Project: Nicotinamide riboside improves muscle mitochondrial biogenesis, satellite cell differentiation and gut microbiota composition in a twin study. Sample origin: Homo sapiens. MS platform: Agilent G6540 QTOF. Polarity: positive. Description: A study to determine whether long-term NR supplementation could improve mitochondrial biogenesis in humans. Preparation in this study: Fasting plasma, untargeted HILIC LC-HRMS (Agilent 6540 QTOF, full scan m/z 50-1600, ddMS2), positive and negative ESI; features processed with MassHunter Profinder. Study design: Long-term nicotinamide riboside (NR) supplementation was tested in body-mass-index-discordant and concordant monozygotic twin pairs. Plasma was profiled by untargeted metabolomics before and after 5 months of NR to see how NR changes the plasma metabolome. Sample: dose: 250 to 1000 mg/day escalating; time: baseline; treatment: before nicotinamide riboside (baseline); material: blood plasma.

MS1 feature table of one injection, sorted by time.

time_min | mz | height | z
11.18 | 359.098 | 3.5e2 | -
11.19 | 209.162 | 6.0e2 | -
11.19 | 462.321 | 5.4e2 | -
11.19 | 372.350 | 5.1e2 | -
11.19 | 251.188 | 4.7e2 | -
11.19 | 283.179 | 4.5e2 | -
11.19 | 279.158 | 4.1e2 | -
11.19 | 225.118 | 3.7e2 | -
11.20 | 513.415 | 8.1e2 | -
11.20 | 422.350 | 5.5e2 | -
11.20 | 256.227 | 3.8e2 | -
11.21 | 245.195 | 8.0e2 | -
11.21 | 110.060 | 6.3e2 | -
11.21 | 300.207 | 5.5e2 | -
11.21 | 92.933 | 4.6e2 | -
11.21 | 133.077 | 4.5e2 | -
11.21 | 498.406 | 4.5e2 | -
11.21 | 440.355 | 4.1e2 | -
11.21 | 216.195 | 4.0e2 | -
11.22 | 290.284 | 5.6e2 | -
11.22 | 645.496 | 4.0e2 | -
11.22 | 582.474 | 3.6e2 | -
11.23 | 538.538 | 9.8e2 | -
11.23 | 234.097 | 7.4e2 | -
11.23 | 277.198 | 7.2e2 | -
11.23 | 193.145 | 6.1e2 | -
11.23 | 124.039 | 6.0e2 | -
11.23 | 272.258 | 4.4e2 | -
11.23 | 806.570 | 4.4e2 | -
11.23 | 563.465 | 3.9e2 | -
11.24 | 322.284 | 7.2e2 | -
11.24 | 396.332 | 5.0e2 | -
11.24 | 178.159 | 4.6e2 | -
11.24 | 283.282 | 4.4e2 | -
11.24 | 323.286 | 4.0e2 | -
11.24 | 196.128 | 3.8e2 | -
11.24 | 711.211 | 3.6e2 | -
11.24 | 732.549 | 3.6e2 | -
11.25 | 758.569 | 7.1e2 | 1
11.25 | 289.292 | 6.1e2 | -
11.25 | 195.184 | 6.0e2 | -
11.25 | 240.194 | 5.8e2 | -
11.25 | 125.070 | 5.6e2 | -
11.25 | 585.474 | 5.2e2 | -
11.26 | 227.175 | 1.9e3 | -
11.26 | 425.367 | 9.2e2 | -
11.26 | 378.325 | 8.7e2 | -
11.26 | 209.200 | 4.1e2 | -
11.26 | 198.186 | 3.9e2 | -
11.26 | 761.582 | 3.8e2 | -
11.27 | 239.149 | 1.1e3 | -
11.27 | 316.319 | 7.6e2 | -
11.27 | 484.382 | 4.7e2 | -
11.27 | 209.165 | 4.6e2 | -
11.27 | 251.185 | 4.6e2 | -
11.28 | 746.560 | 5.8e2 | -
11.28 | 164.142 | 5.1e2 | -
11.28 | 243.133 | 4.1e2 | -
11.28 | 396.362 | 3.9e2 | -
11.29 | 134.095 | 7.5e2 | -
11.29 | 178.157 | 6.4e2 | -
11.29 | 659.513 | 6.1e2 | -
11.29 | 629.501 | 6.0e2 | -
11.29 | 311.187 | 5.3e2 | -
11.29 | 167.154 | 4.0e2 | -
11.29 | 152.100 | 3.8e2 | -
11.29 | 782.573 | 3.7e2 | -
11.29 | 128.143 | 3.7e2 | -
11.30 | 352.319 | 4.9e2 | -
11.30 | 179.128 | 3.6e2 | -
11.31 | 199.130 | 1.3e3 | -
11.31 | 325.203 | 7.9e2 | -
11.31 | 92.933 | 6.5e2 | -
11.31 | 181.170 | 5.2e2 | -
11.31 | 138.101 | 5.0e2 | -
11.31 | 135.055 | 4.2e2 | -
11.32 | 227.172 | 1.6e3 | -
11.32 | 585.476 | 5.6e2 | -
11.32 | 406.201 | 4.6e2 | -
11.32 | 197.154 | 4.0e2 | -
11.33 | 237.232 | 1.1e3 | -
11.33 | 213.145 | 7.2e2 | -
11.33 | 528.432 | 5.2e2 | -
11.33 | 294.204 | 4.1e2 | -
11.34 | 195.186 | 6.7e2 | -
11.34 | 243.135 | 5.9e2 | -
11.34 | 318.316 | 4.1e2 | -
11.34 | 244.264 | 3.7e2 | -
11.35 | 131.162 | 5.9e2 | -
11.35 | 230.173 | 4.6e2 | -
11.35 | 294.252 | 4.3e2 | -
11.35 | 245.193 | 4.3e2 | -
11.35 | 760.577 | 4.0e2 | -
11.37 | 378.321 | 8.7e2 | -
11.37 | 363.310 | 8.6e2 | -
11.37 | 262.253 | 7.8e2 | -
11.37 | 228.231 | 6.3e2 | -
11.37 | 200.164 | 6.1e2 | -
11.37 | 147.056 | 4.9e2 | -
11.38 | 211.170 | 5.5e2 | -
11.38 | 421.352 | 4.7e2 | -
11.38 | 144.138 | 4.3e2 | -
11.39 | 378.330 | 7.5e2 | -
11.39 | 334.307 | 7.4e2 | -
11.39 | 181.170 | 6.4e2 | -
11.39 | 484.409 | 6.2e2 | -
11.39 | 364.307 | 5.8e2 | -
11.39 | 379.327 | 5.3e2 | -
11.39 | 256.173 | 5.0e2 | -
11.39 | 313.327 | 4.9e2 | -
11.39 | 356.077 | 3.8e2 | -
11.40 | 440.386 | 7.0e2 | -
11.40 | 235.133 | 5.3e2 | -
11.40 | 572.458 | 5.1e2 | -
11.40 | 716.549 | 3.7e2 | -
11.40 | 365.310 | 3.6e2 | -
11.41 | 226.124 | 6.1e2 | -
11.41 | 429.339 | 5.8e2 | -
11.41 | 133.077 | 5.7e2 | -
11.41 | 134.097 | 5.2e2 | -
11.41 | 169.086 | 4.4e2 | -
11.41 | 111.091 | 4.1e2 | -
11.42 | 156.138 | 5.0e2 | -
11.42 | 164.143 | 4.8e2 | -
11.42 | 313.332 | 4.2e2 | -
11.42 | 759.575 | 4.0e2 | -
11.43 | 139.050 | 9.4e2 | -
11.43 | 372.347 | 6.3e2 | -
11.43 | 240.197 | 5.4e2 | -
11.43 | 394.316 | 4.2e2 | -
11.43 | 288.255 | 3.8e2 | -
11.44 | 193.143 | 8.9e2 | -
11.44 | 601.471 | 7.8e2 | -
11.44 | 283.175 | 5.2e2 | -
11.44 | 242.218 | 5.1e2 | -
11.44 | 172.133 | 4.9e2 | -
11.44 | 211.172 | 3.9e2 | -
11.45 | 213.142 | 6.6e2 | -
11.45 | 392.290 | 5.6e2 | -
11.45 | 200.201 | 4.9e2 | -
11.45 | 218.078 | 4.6e2 | -
11.45 | 406.205 | 4.5e2 | -
11.45 | 152.099 | 4.4e2 | -
11.45 | 178.126 | 3.7e2 | -
11.46 | 234.222 | 8.9e2 | -
11.46 | 251.158 | 6.0e2 | -
11.46 | 116.071 | 3.5e2 | -
11.48 | 381.337 | 7.7e2 | -
11.48 | 152.118 | 5.2e2 | -
11.48 | 126.110 | 5.2e2 | -
11.48 | 312.164 | 4.9e2 | -
11.48 | 244.264 | 4.2e2 | -
11.48 | 311.184 | 3.8e2 | -
11.49 | 289.294 | 8.0e2 | -
11.49 | 213.196 | 8.0e2 | -
11.49 | 277.196 | 7.2e2 | -
11.49 | 107.070 | 4.8e2 | -
11.49 | 290.284 | 4.7e2 | -
11.49 | 453.344 | 3.7e2 | -
11.50 | 391.344 | 7.9e2 | -
11.50 | 437.372 | 4.9e2 | -
11.50 | 169.132 | 4.5e2 | -
11.51 | 566.569 | 5.6e2 | -
11.51 | 454.378 | 5.1e2 | -
11.51 | 150.076 | 5.0e2 | -
11.51 | 341.356 | 4.5e2 | -
11.51 | 171.149 | 4.4e2 | -
11.51 | 180.102 | 3.6e2 | -
11.52 | 322.286 | 8.8e2 | -
11.52 | 277.199 | 6.1e2 | -
11.52 | 496.345 | 5.0e2 | -
11.52 | 408.332 | 4.7e2 | -
11.52 | 133.082 | 4.4e2 | -
11.52 | 256.229 | 3.6e2 | -
11.53 | 159.157 | 9.5e2 | -
11.53 | 365.345 | 7.2e2 | -
11.53 | 185.165 | 5.5e2 | -
11.53 | 225.121 | 4.9e2 | -
11.53 | 200.125 | 4.1e2 | -
11.53 | 142.096 | 3.8e2 | -
11.53 | 432.283 | 3.8e2 | -
11.54 | 924.015 | 7.0e2 | -
11.54 | 145.076 | 6.2e2 | -
11.54 | 111.091 | 6.1e2 | -
11.54 | 170.153 | 4.6e2 | -
11.54 | 149.023 | 4.3e2 | -
11.54 | 321.314 | 3.9e2 | -
11.55 | 243.208 | 9.3e2 | -
11.55 | 279.160 | 6.7e2 | -
11.55 | 243.136 | 6.6e2 | -
11.55 | 164.144 | 3.8e2 | -
11.56 | 378.325 | 8.6e2 | -
11.56 | 234.098 | 6.2e2 | -
11.57 | 195.148 | 1.1e3 | -
11.57 | 422.348 | 8.1e2 | 1
11.57 | 325.202 | 7.9e2 | -
11.57 | 262.253 | 7.9e2 | -
11.57 | 306.282 | 5.6e2 | -
11.57 | 228.159 | 4.2e2 | -
11.58 | 209.156 | 6.8e2 | -
11.58 | 366.320 | 4.1e2 | -
11.58 | 272.227 | 3.8e2 | -
11.59 | 226.121 | 5.6e2 | -
11.59 | 356.315 | 5.0e2 | -
11.59 | 256.260 | 4.2e2 | -
11.59 | 629.507 | 4.1e2 | -
11.60 | 337.326 | 8.3e2 | -
11.60 | 208.133 | 4.7e2 | -
11.61 | 484.406 | 5.3e2 | -
11.61 | 200.202 | 4.6e2 | -
11.61 | 256.226 | 4.5e2 | -
11.61 | 356.077 | 4.2e2 | -
11.61 | 349.294 | 4.0e2 | -
11.61 | 142.123 | 3.9e2 | -
11.61 | 268.140 | 3.9e2 | -
11.61 | 611.497 | 3.7e2 | -
11.61 | 708.505 | 3.6e2 | -
11.62 | 212.146 | 1.6e3 | -
11.62 | 394.164 | 1.1e3 | -
11.62 | 252.121 | 5.4e2 | -
11.62 | 347.312 | 5.4e2 | -
11.62 | 300.292 | 3.8e2 | -
11.63 | 223.217 | 6.9e2 | -
11.63 | 216.195 | 6.4e2 | -
11.63 | 290.284 | 6.2e2 | -
11.63 | 344.227 | 5.3e2 | -
11.63 | 196.127 | 3.8e2 | -
11.64 | 213.141 | 6.7e2 | -
11.64 | 352.321 | 6.4e2 | -
11.64 | 508.547 | 5.1e2 | -
11.64 | 155.117 | 3.6e2 | -
11.65 | 466.371 | 4.6e2 | -
11.65 | 645.496 | 4.0e2 | -
11.66 | 557.442 | 7.8e2 | -
11.66 | 311.184 | 4.3e2 | -
11.66 | 197.129 | 3.6e2 | -
11.67 | 277.201 | 7.3e2 | -
11.67 | 156.138 | 5.2e2 | -
11.67 | 484.397 | 4.5e2 | -
11.68 | 396.358 | 8.2e2 | -
11.68 | 347.317 | 5.3e2 | -
11.68 | 210.156 | 5.1e2 | -
11.68 | 703.539 | 4.2e2 | -
11.69 | 203.064 | 1.1e3 | -
11.69 | 133.077 | 6.5e2 | -
11.69 | 251.155 | 5.5e2 | -
11.69 | 198.185 | 4.2e2 | -
11.69 | 369.349 | 3.8e2 | -
11.70 | 437.375 | 4.3e2 | -
11.70 | 167.117 | 4.0e2 | -
11.70 | 393.320 | 3.6e2 | -
11.71 | 392.345 | 3.8e2 | -
11.71 | 786.200 | 3.7e2 | -
11.72 | 214.180 | 9.4e2 | -
11.72 | 319.287 | 5.4e2 | -
11.72 | 128.107 | 4.3e2 | -
11.73 | 125.070 | 5.6e2 | -
11.73 | 169.089 | 5.0e2 | -
11.73 | 410.375 | 3.7e2 | -
11.74 | 428.337 | 1.7e3 | -
11.74 | 688.520 | 6.1e2 | -
11.74 | 225.123 | 4.7e2 | -
11.74 | 254.212 | 4.2e2 | -
11.74 | 309.227 | 3.9e2 | -
11.75 | 213.198 | 6.3e2 | -
11.75 | 277.197 | 5.4e2 | -
11.75 | 288.253 | 5.2e2 | -
11.75 | 74.096 | 5.1e2 | -
11.75 | 216.160 | 4.9e2 | -
11.75 | 484.404 | 4.7e2 | -
11.75 | 367.376 | 4.5e2 | -
11.75 | 279.163 | 4.1e2 | -
11.75 | 406.205 | 4.0e2 | -
11.75 | 470.375 | 3.6e2 | -
11.76 | 243.133 | 7.0e2 | -
11.76 | 235.133 | 6.2e2 | -
11.76 | 199.181 | 5.6e2 | -
11.76 | 211.144 | 5.4e2 | -
11.76 | 498.403 | 5.1e2 | -
11.76 | 283.173 | 5.0e2 | -
11.76 | 166.087 | 4.2e2 | -
11.76 | 107.070 | 3.6e2 | -
11.77 | 528.428 | 6.5e2 | -
11.77 | 268.227 | 4.0e2 | -
11.78 | 351.329 | 1.0e3 | -
11.78 | 114.055 | 6.3e2 | -
11.78 | 111.091 | 6.1e2 | -
11.78 | 410.346 | 5.5e2 | -
11.78 | 366.316 | 4.0e2 | -
11.79 | 440.380 | 6.4e2 | -
11.79 | 252.207 | 5.7e2 | -
11.79 | 673.531 | 4.1e2 | -
11.80 | 337.325 | 9.0e2 | -
11.80 | 213.142 | 8.6e2 | -
11.80 | 585.477 | 6.6e2 | -
11.80 | 547.400 | 6.6e2 | -
11.80 | 200.163 | 4.3e2 | -
11.80 | 786.207 | 4.2e2 | -
11.80 | 732.544 | 4.1e2 | -
11.80 | 297.243 | 3.7e2 | -
11.81 | 138.101 | 8.3e2 | -
11.81 | 164.143 | 6.0e2 | -
11.81 | 454.373 | 5.2e2 | -
11.81 | 306.277 | 4.6e2 | -
11.81 | 290.287 | 4.3e2 | -
11.81 | 542.426 | 4.0e2 | -
11.81 | 211.106 | 3.9e2 | -
11.82 | 279.157 | 5.0e2 | -
11.82 | 113.107 | 4.4e2 | -
11.82 | 147.055 | 3.9e2 | -
11.82 | 318.315 | 3.9e2 | -
11.83 | 145.076 | 8.1e2 | -
11.83 | 557.446 | 7.9e2 | -
11.83 | 378.330 | 7.2e2 | -
11.83 | 243.136 | 6.9e2 | -
11.83 | 200.201 | 4.9e2 | -
11.83 | 141.101 | 4.5e2 | -
11.83 | 178.127 | 4.3e2 | -
11.84 | 213.196 | 8.0e2 | -
11.84 | 528.407 | 4.5e2 | -
11.84 | 708.511 | 4.1e2 | -
11.85 | 312.160 | 6.5e2 | -
11.85 | 372.345 | 4.8e2 | -
11.85 | 356.317 | 4.8e2 | -
11.85 | 716.554 | 3.9e2 | -
11.86 | 227.172 | 1.6e3 | -
11.86 | 629.499 | 6.0e2 | -
11.86 | 204.140 | 5.5e2 | -
11.86 | 226.122 | 4.8e2 | -
11.86 | 142.122 | 4.6e2 | -
11.86 | 563.465 | 3.7e2 | -
11.87 | 363.313 | 9.6e2 | -
11.87 | 157.170 | 6.4e2 | -
11.87 | 152.117 | 5.5e2 | -
11.87 | 352.317 | 5.3e2 | -
11.87 | 484.382 | 4.5e2 | -
11.87 | 256.227 | 4.1e2 | -
11.88 | 280.238 | 6.2e2 | -
11.88 | 150.076 | 5.7e2 | -
11.88 | 498.409 | 4.9e2 | -
11.89 | 378.324 | 1.1e3 | -
11.89 | 322.286 | 9.7e2 | -
11.90 | 199.180 | 5.2e2 | -
11.90 | 144.138 | 4.9e2 | -
11.90 | 169.132 | 4.6e2 | -
11.90 | 206.101 | 4.4e2 | -
11.90 | 169.086 | 4.4e2 | -
11.92 | 290.284 | 5.7e2 | -
11.92 | 586.464 | 3.9e2 | -
11.93 | 309.299 | 8.3e2 | -
11.93 | 107.070 | 7.9e2 | -
11.93 | 496.340 | 6.3e2 | -
11.93 | 352.321 | 5.6e2 | -
11.93 | 214.185 | 4.4e2 | -
11.93 | 74.096 | 4.1e2 | -
11.94 | 224.129 | 6.8e2 | -
11.94 | 156.138 | 4.8e2 | -
11.94 | 394.314 | 4.6e2 | -
11.94 | 211.142 | 4.6e2 | -
11.94 | 121.087 | 4.4e2 | -
11.94 | 244.263 | 4.3e2 | -
11.94 | 356.076 | 4.2e2 | -
11.94 | 297.246 | 3.9e2 | -
11.95 | 251.185 | 7.9e2 | -
11.95 | 134.096 | 6.6e2 | -
11.95 | 133.078 | 6.0e2 | -
11.95 | 408.332 | 5.1e2 | -
11.95 | 186.148 | 3.7e2 | -
11.96 | 239.150 | 1.1e3 | -
11.96 | 131.163 | 8.7e2 | -
11.96 | 159.155 | 5.4e2 | -
11.96 | 197.126 | 4.9e2 | -
11.97 | 153.138 | 5.6e2 | -
11.97 | 311.186 | 5.0e2 | -
11.97 | 359.097 | 4.5e2 | -
11.97 | 382.338 | 4.2e2 | -
11.97 | 688.527 | 4.2e2 | -
11.97 | 245.116 | 3.7e2 | -
11.98 | 294.206 | 4.5e2 | -
11.99 | 298.046 | 3.6e2 | -
12.00 | 280.241 | 4.7e2 | -
12.00 | 572.461 | 3.9e2 | -
12.01 | 279.161 | 5.6e2 | -
12.01 | 238.190 | 5.1e2 | -
12.01 | 210.164 | 4.6e2 | -
12.01 | 255.206 | 4.5e2 | -
12.01 | 323.284 | 4.0e2 | -
12.02 | 319.283 | 8.5e2 | -
12.02 | 200.165 | 7.6e2 | -
12.02 | 290.286 | 4.9e2 | -
12.02 | 170.128 | 4.0e2 | -
12.03 | 129.102 | 1.0e3 | -
12.03 | 297.240 | 3.8e2 | -
12.04 | 440.356 | 6.2e2 | -
12.04 | 440.381 | 6.0e2 | -
12.04 | 454.373 | 5.4e2 | -
12.04 | 59.060 | 4.9e2 | -
12.04 | 123.055 | 4.2e2 | -
12.05 | 115.086 | 4.0e2 | -
12.06 | 251.155 | 6.2e2 | -
